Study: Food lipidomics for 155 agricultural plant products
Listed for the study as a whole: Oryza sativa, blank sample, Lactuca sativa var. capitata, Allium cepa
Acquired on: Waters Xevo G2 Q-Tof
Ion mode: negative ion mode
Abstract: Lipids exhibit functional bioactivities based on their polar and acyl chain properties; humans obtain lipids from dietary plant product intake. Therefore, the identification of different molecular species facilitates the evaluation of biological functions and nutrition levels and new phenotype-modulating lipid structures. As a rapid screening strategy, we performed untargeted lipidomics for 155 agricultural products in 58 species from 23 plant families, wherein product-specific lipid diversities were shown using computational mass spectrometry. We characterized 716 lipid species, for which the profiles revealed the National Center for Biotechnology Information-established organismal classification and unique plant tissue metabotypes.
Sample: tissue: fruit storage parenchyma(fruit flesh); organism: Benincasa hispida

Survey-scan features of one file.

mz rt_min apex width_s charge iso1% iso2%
918.616 4.80 5.0e2 3 - - -
832.610 4.80 4.6e2 2 - - -
106.041 4.80 3.0e2 1 - - -
857.618 4.81 5.5e2 3 - - -
874.661 4.81 2.0e2 2 - - -
828.584 4.81 3.7e2 5 - - -
695.467 4.81 3.1e2 3 - - -
909.563 4.81 2.6e2 4 - - -
959.518 4.81 1.8e2 3 - - -
902.655 4.81 2.2e2 3 - - -
741.559 4.82 4.7e2 4 - - -
962.613 4.82 1.9e2 3 - - -
826.581 4.82 1.9e2 3 - - -
899.670 4.83 4.7e2 2 - - -
900.670 4.83 4.3e2 2 - - -
127.052 4.83 4.3e2 3 - - -
933.585 4.83 2.7e2 3 - - -
905.677 4.83 2.2e2 2 - - -
133.042 4.83 1.9e2 4 - - -
901.651 4.83 1.8e2 3 - - -
975.484 4.83 1.7e2 3 - - -
928.638 4.84 3.7e2 5 - - -
997.603 4.84 1.9e2 2 - - -
898.696 4.84 1.9e2 3 - - -
995.514 4.84 1.8e2 4 - - -
904.679 4.84 1.8e2 2 - - -
121.041 4.84 2.2e2 3 - - -
904.654 4.84 2.2e2 6 - - -
827.598 4.84 2.1e2 2 - - -
257.821 4.84 1.6e2 3 - - -
918.597 4.85 2.5e2 4 - - -
671.460 4.85 2.7e2 3 - - -
142.884 4.85 2.6e2 5 - - -
908.572 4.86 2.2e2 3 - - -
661.505 4.86 2.1e2 2 - - -
873.603 4.86 2.0e2 5 - - -
803.573 4.86 3.3e2 2 - - -
714.507 4.87 3.5e2 4 - - -
821.580 4.87 1.9e2 3 - - -
854.546 4.87 1.6e2 2 - - -
144.880 4.87 3.0e2 5 - - -
116.926 4.88 2.2e2 3 - - -
845.608 4.88 1.7e2 3 1 60 -
320.722 4.88 2.8e2 3 - - -
243.902 4.88 2.1e2 2 - - -
792.533 4.88 1.6e2 2 - - -
742.527 4.88 4.4e2 2 - - -
856.610 4.88 4.3e2 3 - - -
847.593 4.88 3.6e2 7 - - -
820.551 4.89 3.5e2 2 - - -
101.930 4.89 1.6e2 2 - - -
219.845 4.90 4.7e2 3 - - -
820.570 4.90 4.1e2 3 - - -
182.840 4.90 2.9e2 3 - - -
159.975 4.90 2.4e2 5 - - -
107.030 4.90 1.8e2 3 - - -
916.546 4.90 2.4e2 2 - - -
693.461 4.90 2.3e2 3 - - -
146.969 4.90 1.7e2 2 - - -
814.578 4.91 4.6e2 1 - - -
827.558 4.91 1.9e2 2 - - -
216.878 4.91 1.7e2 3 - - -
844.616 4.91 4.8e2 2 1 62 -
106.039 4.91 2.3e2 2 - - -
243.898 4.92 3.4e2 2 - - -
819.571 4.92 2.0e2 2 - - -
672.467 4.93 2.6e2 2 - - -
299.207 4.93 2.4e2 2 - - -
861.630 4.93 3.9e2 2 - - -
856.599 4.93 3.6e2 4 - - -
255.822 4.93 2.7e2 3 - - -
882.566 4.93 1.6e2 2 - - -
843.630 4.93 4.1e2 2 - - -
848.598 4.93 2.4e2 2 - - -
142.881 4.93 2.0e2 3 - - -
134.895 4.93 1.6e2 4 - - -
826.571 4.94 3.0e2 3 - - -
124.051 4.94 2.4e2 2 - - -
123.056 4.94 1.9e2 4 - - -
110.040 4.94 2.4e2 3 - - -
160.842 4.94 1.7e2 2 - - -
669.447 4.95 3.2e2 3 - - -
257.820 4.95 3.0e2 4 - - -
847.599 4.95 1.9e2 2 - - -
886.665 4.95 4.6e2 3 - - -
101.936 4.95 2.9e2 5 - - -
693.452 4.95 2.0e2 2 - - -
106.044 4.95 1.8e2 3 - - -
836.618 4.95 1.8e2 2 - - -
903.644 4.96 3.6e2 1 - - -
938.531 4.96 2.3e2 4 - - -
144.879 4.96 3.7e2 3 - - -
826.560 4.96 3.2e2 3 - - -
221.844 4.96 4.8e2 2 - - -
878.634 4.96 2.8e2 2 - - -
714.520 4.96 2.7e2 2 - - -
894.599 4.96 2.1e2 1 - - -
768.591 4.97 3.0e2 3 - - -
904.649 4.97 2.5e2 2 - - -
144.921 4.97 1.6e2 2 - - -
848.580 4.97 3.1e2 1 - - -
854.573 4.97 2.7e2 2 - - -
819.551 4.97 2.5e2 3 - - -
768.560 4.97 2.4e2 2 - - -
144.884 4.98 2.6e2 3 - - -
828.590 4.98 3.8e2 2 - - -
261.892 4.98 1.9e2 2 - - -
860.627 4.98 4.8e2 3 - - -
862.561 4.98 1.7e2 2 - - -
803.565 4.99 4.0e2 4 - - -
976.502 4.99 3.4e2 1 - - -
796.633 4.99 2.4e2 2 - - -
956.627 5.00 3.5e2 2 - - -
257.820 5.01 2.2e2 3 - - -
824.562 5.01 2.2e2 3 - - -
997.705 5.01 2.1e2 3 - - -
123.058 5.01 2.0e2 2 - - -
219.847 5.02 4.5e2 4 - - -
144.885 5.02 3.4e2 3 - - -
755.552 5.02 3.3e2 2 - - -
322.718 5.02 2.9e2 4 - - -
820.562 5.02 2.3e2 3 - - -
130.042 5.02 1.8e2 4 - - -
804.576 5.02 1.6e2 3 - - -
856.603 5.02 2.6e2 2 - - -
148.049 5.02 2.0e2 1 - - -
769.564 5.03 2.8e2 3 - - -
996.711 5.03 2.6e2 3 - - -
854.597 5.03 5.0e2 2 - - -
160.840 5.03 2.9e2 2 - - -
800.555 5.03 2.2e2 2 - - -
187.942 5.03 1.7e2 2 - - -
913.684 5.04 3.4e2 3 1 48 -
162.843 5.04 2.1e2 2 - - -
826.555 5.04 1.7e2 2 - - -
286.752 5.04 1.6e2 3 - - -
1008.511 5.04 2.5e2 5 - - -
320.717 5.05 3.9e2 4 - - -
827.568 5.05 2.0e2 2 - - -
672.472 5.05 1.8e2 2 - - -
144.880 5.05 3.1e2 6 - - -
877.662 5.05 2.5e2 2 - - -
927.557 5.05 1.9e2 3 - - -
142.882 5.05 5.2e2 2 - - -
942.666 5.05 3.1e2 2 - - -
942.524 5.05 2.3e2 2 - - -
121.041 5.06 2.7e2 4 - - -
844.603 5.06 5.3e2 3 - - -
101.932 5.06 3.5e2 2 - - -
802.560 5.06 3.0e2 2 - - -
942.655 5.07 2.6e2 2 - - -
855.549 5.07 2.2e2 2 - - -
946.601 5.07 1.8e2 1 - - -
107.026 5.07 1.6e2 4 - - -
671.464 5.07 3.5e2 3 - - -
697.495 5.07 2.6e2 2 - - -
828.579 5.07 2.5e2 2 - - -
699.507 5.07 2.2e2 2 - - -
869.562 5.07 1.8e2 2 - - -
299.205 5.08 4.4e2 2 - - -
159.978 5.08 2.6e2 3 - - -
137.007 5.08 2.2e2 10 - - -
740.584 5.09 2.3e2 2 - - -
888.669 5.09 3.7e2 2 - - -
168.990 5.09 1.7e2 2 - - -
769.560 5.10 3.0e2 2 - - -
927.565 5.10 2.6e2 2 - - -
693.453 5.10 2.3e2 2 - - -
870.499 5.10 2.2e2 3 - - -
833.574 5.10 1.6e2 3 - - -
219.845 5.10 4.7e2 4 - - -
772.579 5.10 3.3e2 2 - - -
859.625 5.10 2.4e2 1 - - -
110.036 5.10 2.1e2 4 - - -
162.841 5.10 2.0e2 2 - - -
127.048 5.10 1.9e2 3 - - -
221.847 5.11 3.6e2 1 - - -
299.207 5.11 2.9e2 5 - - -
942.510 5.11 2.1e2 3 - - -
130.038 5.11 5.3e2 1 - - -
320.716 5.11 3.9e2 4 - - -
671.450 5.11 3.7e2 1 - - -
322.713 5.11 3.4e2 6 - - -
669.455 5.11 2.5e2 2 - - -
912.703 5.11 1.7e2 1 - - -
875.660 5.12 5.7e2 1 - - -
729.553 5.12 4.2e2 2 - - -
856.597 5.12 2.1e2 2 - - -
160.841 5.12 2.0e2 2 - - -
802.571 5.13 3.9e2 2 - - -
768.555 5.13 2.0e2 2 - - -
927.588 5.13 3.9e2 2 - - -
841.590 5.13 4.5e2 7 - - -
814.593 5.13 2.9e2 2 - - -
695.464 5.13 2.5e2 2 - - -
840.572 5.14 5.3e2 2 - - -
600.538 5.14 2.4e2 1 - - -
122.035 5.14 1.7e2 3 - - -
859.618 5.15 4.1e2 3 - - -
671.485 5.15 2.7e2 2 - - -
